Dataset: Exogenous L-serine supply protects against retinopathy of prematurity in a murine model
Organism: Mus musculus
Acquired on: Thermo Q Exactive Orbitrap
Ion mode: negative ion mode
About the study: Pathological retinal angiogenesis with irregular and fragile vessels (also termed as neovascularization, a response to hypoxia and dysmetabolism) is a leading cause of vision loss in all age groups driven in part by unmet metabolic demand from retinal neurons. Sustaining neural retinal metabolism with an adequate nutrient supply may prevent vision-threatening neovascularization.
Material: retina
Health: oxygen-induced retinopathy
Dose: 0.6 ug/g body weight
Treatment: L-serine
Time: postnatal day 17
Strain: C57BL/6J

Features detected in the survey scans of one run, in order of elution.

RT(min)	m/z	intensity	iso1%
1.84	145.0393	1.2e4	-
1.87	462.2934	1.7e4	-
1.87	204.0512	1.4e4	-
1.87	127.8958	1.3e4	-
1.91	134.0393	1.3e4	-
1.93	77.9683	3.3e4	-
1.93	191.0753	2.0e4	-
1.93	201.0960	1.7e4	-
1.93	162.0406	1.5e4	-
1.93	574.7798	1.4e4	-
1.93	125.0534	1.4e4	-
1.95	74.0235	1.4e4	-
1.95	132.0299	1.2e4	-
1.95	153.0766	1.2e4	-
1.97	308.1252	1.7e4	-
1.97	209.0568	1.7e4	-
1.97	337.1830	1.7e4	-
1.97	129.0316	1.6e4	-
1.97	293.1256	1.5e4	-
1.97	285.1094	1.5e4	-
1.97	284.1254	1.4e4	-
1.97	242.0783	1.4e4	-
1.97	684.0426	1.3e4	-
1.97	229.1080	1.3e4	-
1.97	227.0924	1.3e4	-
1.97	305.1255	1.2e4	-
2.02	233.9833	1.2e4	-
2.04	96.0190	1.5e4	-
2.04	235.9524	1.4e4	-
2.04	204.0513	1.3e4	-
2.06	235.0724	1.7e4	-
2.06	185.0647	1.6e4	-
2.06	341.2053	1.5e4	-
2.06	121.0280	1.5e4	-
2.06	132.0826	1.2e4	-
2.08	82.0405	1.9e4	-
2.08	139.0691	1.4e4	-
2.08	108.0463	1.3e4	-
2.08	117.9273	1.2e4	-
2.11	78.3836	1.5e4	-
2.11	135.9436	1.4e4	-
2.11	121.0029	1.3e4	-
2.11	323.1673	1.2e4	-
2.13	107.0554	3.4e4	-
2.13	221.0294	1.4e4	-
2.15	94.9628	2.5e4	-
2.17	327.1896	1.2e4	-
2.19	139.0055	1.9e4	-
2.19	82.9528	1.5e4	-
2.19	195.0873	1.5e4	-
2.19	129.0906	1.3e4	-
2.19	273.1094	1.2e4	-
2.19	186.0852	1.1e4	-
2.24	123.0185	5.9e4	-
2.24	154.0606	4.9e4	-
2.24	165.0403	3.8e4	-
2.24	192.0876	3.6e4	-
2.24	167.0559	3.4e4	-
2.24	135.0184	3.2e4	-
2.24	94.0034	2.9e4	-
2.24	153.0290	2.8e4	-
2.24	97.0031	2.8e4	-
2.24	168.0399	2.0e4	-
2.24	96.0191	1.9e4	-
2.24	112.0138	1.8e4	-
2.24	221.1030	1.6e4	-
2.24	128.0339	1.4e4	-
2.24	194.0557	1.4e4	-
2.24	125.0535	1.3e4	-
2.24	206.1032	1.3e4	-
2.24	219.0985	1.3e4	-
2.28	271.1300	1.4e4	-
2.30	134.0389	1.4e4	-
2.30	284.1253	1.3e4	-
2.30	238.0721	1.3e4	-
2.30	208.9332	1.2e4	-
2.30	279.6606	1.2e4	-
2.35	396.8639	1.3e4	-
2.39	215.8363	2.5e4	-
2.39	214.8313	1.4e4	-
2.39	100.9843	1.4e4	-
2.39	211.0804	1.4e4	-
2.39	156.0300	1.4e4	-
2.39	277.0004	1.4e4	-
2.39	224.0676	1.3e4	-
2.41	107.0147	4.6e4	-
2.44	684.0799	1.3e4	-
2.44	196.9706	1.2e4	-
2.44	150.0487	1.2e4	-
2.44	323.1671	1.2e4	-
2.48	106.0204	8.2e4	-
2.48	133.9902	4.8e4	-
2.48	827.7369	1.5e4	-
2.48	162.0532	1.5e4	-
2.48	109.0597	1.3e4	-
2.48	119.0388	1.2e4	-
2.50	107.9327	2.9e4	-
2.50	84.6862	2.0e4	-
2.50	221.9304	1.6e4	-
2.50	135.9436	1.5e4	-
2.50	247.0935	1.2e4	-
2.52	85.0030	1.2e4	-
2.54	327.1897	1.3e4	-
2.57	117.9272	1.3e4	-
2.59	485.1323	3.4e4	-
2.59	155.0447	1.6e4	-
2.59	305.1260	1.4e4	-
2.59	109.0029	1.3e4	-
2.61	202.1084	1.6e4	-
2.61	236.0928	1.3e4	-
2.61	273.1093	1.2e4	-
2.63	162.0407	1.7e4	-
2.63	183.0101	1.3e4	-
2.63	120.0314	1.2e4	-
2.66	107.0600	1.8e4	-
2.66	203.0672	1.7e4	-
2.68	109.0600	1.2e4	-
2.70	747.5163	6.8e4	-
2.70	883.5316	6.0e4	76
2.70	196.8655	4.0e4	-
2.70	938.5527	3.5e4	-
2.70	882.5257	3.3e4	-
2.70	134.8636	1.8e4	-
2.72	126.9690	8.2e4	-
2.72	96.9584	8.0e4	-
2.72	127.0498	6.3e4	-
2.72	84.0271	4.6e4	-
2.72	141.0654	2.8e4	-
2.72	281.1146	2.6e4	-
2.74	211.0723	1.1e5	-
2.74	203.0924	9.9e4	-
2.74	199.0723	9.6e4	-
2.74	243.0986	9.5e4	-
2.74	166.0607	9.5e4	-
2.74	152.0450	9.4e4	-
2.74	79.0289	8.4e4	-
2.74	104.0241	8.0e4	-
2.74	98.0347	7.6e4	-
2.74	140.0451	7.5e4	-
2.74	94.0285	7.5e4	-
2.74	176.0562	7.5e4	-
2.74	252.0991	7.4e4	-
2.74	137.0454	7.4e4	-
2.74	193.0716	7.1e4	-
2.74	178.0608	6.8e4	-
2.74	119.0349	6.8e4	-
2.74	182.0458	6.7e4	-
2.74	200.0563	6.3e4	-
2.74	117.0444	6.2e4	-
2.74	139.0498	6.1e4	-
2.74	94.0398	6.0e4	-
2.74	67.0289	6.0e4	-
2.74	158.0345	5.9e4	-
2.74	170.0457	5.6e4	-
2.74	132.0382	5.6e4	-
2.74	264.1390	5.6e4	-
2.74	69.0081	5.5e4	-
2.74	226.0722	5.3e4	-
2.74	149.0534	5.3e4	-
2.74	215.0926	5.1e4	-
2.74	123.0298	5.0e4	-
2.74	107.0152	5.0e4	-
2.74	213.0768	4.8e4	-
2.74	176.0450	4.6e4	-
2.74	112.0390	4.5e4	-
2.74	178.0719	4.5e4	-
2.74	180.0763	4.4e4	-
2.74	215.0673	4.3e4	-
2.74	240.0990	4.0e4	-
2.74	186.0658	3.9e4	-
2.74	186.0406	3.6e4	-
2.74	173.0567	3.5e4	-
2.74	219.0874	3.5e4	-
2.74	214.1084	3.3e4	-
2.74	194.8672	3.3e4	-
2.74	282.1097	3.3e4	-
2.74	115.0499	3.2e4	-
2.74	128.9660	3.1e4	-
2.74	416.7594	2.8e4	-
2.74	192.0764	2.8e4	-
2.74	100.6776	2.7e4	-
2.74	69.9153	2.7e4	-
2.74	199.0974	2.7e4	-
2.74	83.0100	2.6e4	-
2.74	123.0379	2.5e4	-
2.74	204.9334	2.0e4	-
2.74	235.9738	2.0e4	-
2.74	85.0394	2.0e4	-
2.74	509.2535	2.0e4	-
2.74	83.0374	1.9e4	-
2.74	276.0991	1.9e4	-
2.74	203.0753	1.9e4	-
2.77	164.0814	1.0e5	-
2.77	154.9409	8.8e4	-
2.77	218.1035	8.1e4	-
2.77	303.0555	6.7e4	-
2.77	242.1036	6.2e4	-
2.77	468.2270	5.1e4	-
2.77	123.0662	5.1e4	-
2.77	131.0430	4.8e4	-
2.77	309.2787	4.7e4	-
2.77	260.8841	4.5e4	-
2.77	277.0003	4.5e4	-
2.77	179.0924	4.3e4	-
2.77	79.9544	4.3e4	-
2.77	403.2004	4.3e4	-
2.77	482.2424	4.2e4	-
2.77	464.2321	4.0e4	-
2.77	125.0706	3.7e4	-
2.77	233.9834	3.7e4	-
2.77	175.0974	3.7e4	-
2.77	152.0814	3.7e4	-
2.77	88.4863	3.6e4	-
2.77	311.2944	3.6e4	-
2.77	827.7362	3.3e4	-
2.77	441.2161	3.3e4	-
2.77	78.3816	3.3e4	-
2.77	212.0564	3.2e4	-
2.77	353.9450	3.1e4	-
2.77	279.6604	3.0e4	-
2.77	157.3090	3.0e4	-
2.77	462.2931	3.0e4	-
2.77	96.0442	2.9e4	-
2.77	115.5741	2.9e4	-
2.77	426.2168	2.9e4	-
2.77	244.0829	2.8e4	-
2.77	939.5560	2.8e4	-
2.77	89.8167	2.8e4	-
2.77	456.2271	2.7e4	-
2.77	443.2318	2.6e4	-
2.77	226.5252	2.5e4	-
2.77	629.2315	2.5e4	-
2.77	445.2112	2.4e4	-
2.77	95.9494	2.4e4	-
2.77	217.1081	2.3e4	-
2.77	134.0380	2.2e4	-
2.77	147.0742	2.1e4	-
2.77	187.2108	2.1e4	-
2.77	132.9279	2.1e4	-
2.77	485.2777	2.0e4	-
2.77	87.0438	1.7e4	-
2.80	353.1991	8.1e4	-
2.80	79.9555	7.5e4	-
2.80	105.9346	6.2e4	-
2.80	429.2160	6.1e4	-
2.80	95.9504	5.9e4	-
2.80	425.2213	5.8e4	-
2.80	810.5266	5.1e4	-
2.80	397.2252	5.1e4	-
2.80	895.5864	4.9e4	-
2.80	842.5526	4.5e4	72
2.80	79.9560	4.3e4	-
2.80	441.2512	4.1e4	-
2.80	316.0242	4.0e4	-
2.80	279.1624	3.9e4	49
2.80	78.3826	3.9e4	-
2.80	293.0203	3.6e4	-
2.80	344.0927	3.6e4	-
2.80	88.4872	3.4e4	-
2.80	96.0316	3.3e4	-
2.80	455.2321	3.2e4	-
2.80	684.0889	2.5e4	-
2.80	266.3360	2.5e4	-
2.80	906.0942	2.4e4	-
2.80	149.0341	2.3e4	-
2.82	279.2317	9.0e4	-
2.82	84.6872	5.3e4	-
2.82	226.1086	4.1e4	-
2.82	299.1076	4.0e4	-
2.82	88.4861	3.8e4	-
2.82	160.0246	3.6e4	-
2.82	305.2472	3.6e4	-
2.82	125.8976	3.5e4	-
2.82	78.3515	3.2e4	-
2.82	250.0835	3.0e4	-
2.82	402.2054	2.9e4	-
2.82	75.0075	2.7e4	-
2.82	574.8243	2.4e4	-
2.82	69.8894	2.3e4	-
2.85	314.0288	8.8e4	-
2.85	640.3986	8.5e4	-
2.85	196.9706	6.6e4	-
2.85	241.2161	6.2e4	-
2.85	125.8989	6.0e4	-
2.85	205.8658	5.5e4	-
2.85	130.9297	5.2e4	-
2.85	305.1746	4.7e4	-
2.85	247.1362	4.4e4	-
2.85	173.0647	2.8e4	-
2.85	301.2161	2.7e4	-
2.85	134.0392	2.7e4	-
2.85	100.6784	2.5e4	-
2.85	276.0051	1.9e4	-
2.88	252.0895	6.4e4	-
2.88	233.1534	4.5e4	-
2.88	818.5523	3.1e4	-
2.88	78.9656	3.1e4	-
2.88	151.0691	3.0e4	-
2.88	772.5257	1.7e4	-
2.90	329.0456	1.1e5	-
2.90	115.0287	7.3e4	-
2.90	225.1847	6.4e4	-
2.90	197.9657	6.2e4	-
2.90	269.2109	5.8e4	-
2.90	119.9932	5.3e4	-
2.90	79.9561	5.1e4	-
2.90	269.1142	4.6e4	-
2.90	129.0443	4.2e4	-
2.90	156.9391	3.8e4	-
2.90	149.0705	3.7e4	-
2.90	297.2421	3.6e4	-
2.90	267.0987	3.6e4	-
2.90	215.1036	3.4e4	-
2.90	214.0914	3.4e4	-
2.90	270.1094	3.3e4	-
2.90	295.1142	3.0e4	-
2.90	141.0191	2.9e4	-
2.90	199.0804	2.6e4	-
2.90	205.0907	2.5e4	-
2.90	206.0669	2.3e4	-
2.90	191.0753	1.9e4	-
2.93	894.5847	7.8e4	-
2.93	763.5093	6.6e4	-
2.93	163.1113	6.0e4	-
2.93	223.0270	5.8e4	-
2.93	792.5385	5.7e4	55
2.93	253.0714	5.4e4	-
2.93	203.8676	5.2e4	-
2.93	223.1689	4.8e4	-
2.93	239.0582	4.5e4	-
2.93	766.5199	3.9e4	-
2.93	239.1274	3.5e4	-
2.93	277.1796	3.3e4	-
2.93	871.5863	3.3e4	-
2.93	251.9996	3.2e4	-
2.93	271.2265	3.2e4	-
2.93	788.5206	3.0e4	-
2.93	137.0535	2.6e4	-
2.93	195.1375	2.5e4	-
2.93	115.0498	1.8e4	-
2.96	151.0385	4.0e4	-
2.96	226.1799	2.8e4	-
2.99	197.1531	4.9e4	-
2.99	220.1454	4.8e4	-
2.99	309.1692	3.1e4	-
2.99	763.5580	1.8e4	-
3.02	241.0707	5.7e4	-
3.02	182.0079	5.6e4	-
3.02	201.0211	5.3e4	-
3.02	115.9382	1.4e4	-
3.04	269.9663	1.0e5	-
3.04	208.0998	1.0e5	-
3.04	271.9616	5.5e4	-
3.04	93.0275	2.4e4	-
3.04	190.0607	2.2e4	-
3.04	178.0801	2.1e4	-
3.07	236.1445	5.7e4	-
3.07	99.0009	5.2e4	-
3.07	84.6883	3.0e4	-
3.10	189.1094	1.1e5	-
3.10	135.9695	8.2e4	-
3.10	134.8632	7.6e4	-
3.10	870.5841	5.8e4	-
3.10	105.0164	5.4e4	-
3.10	160.1149	4.8e4	-
3.10	263.0463	4.4e4	-
3.10	134.0383	2.4e4	-
3.10	846.5833	2.3e4	-
3.10	121.0280	2.1e4	-
3.10	134.8647	2.0e4	-
3.10	109.0187	1.3e4	-
3.12	221.7992	1.1e5	-
3.12	126.0158	9.9e4	-
3.12	821.5721	8.2e4	-
3.12	261.0480	8.1e4	-
3.12	149.0081	6.6e4	-
3.12	153.0175	4.9e4	-
3.12	189.1072	4.9e4	-
3.12	169.1219	3.9e4	-
3.12	223.0634	3.0e4	-
3.12	278.1147	2.2e4	-
3.12	253.1194	2.1e4	-
3.12	160.0865	2.1e4	-
3.12	133.9981	1.8e4	-
3.12	153.0654	1.5e4	-
3.15	212.8334	3.4e4	-
3.15	568.2667	2.8e4	-
3.15	256.0940	2.5e4	-
3.15	333.1962	2.4e4	-
3.15	96.0190	1.5e4	-
3.15	906.0848	1.3e4	-
3.17	172.0472	5.6e4	-
3.17	229.9396	3.4e4	-
3.17	139.0610	2.9e4	-
3.17	213.1481	2.8e4	-
3.17	181.0716	2.5e4	-
3.17	244.1191	2.1e4	-
3.19	172.1328	5.5e4	-
3.19	225.7944	5.4e4	-
3.19	289.1645	5.3e4	-
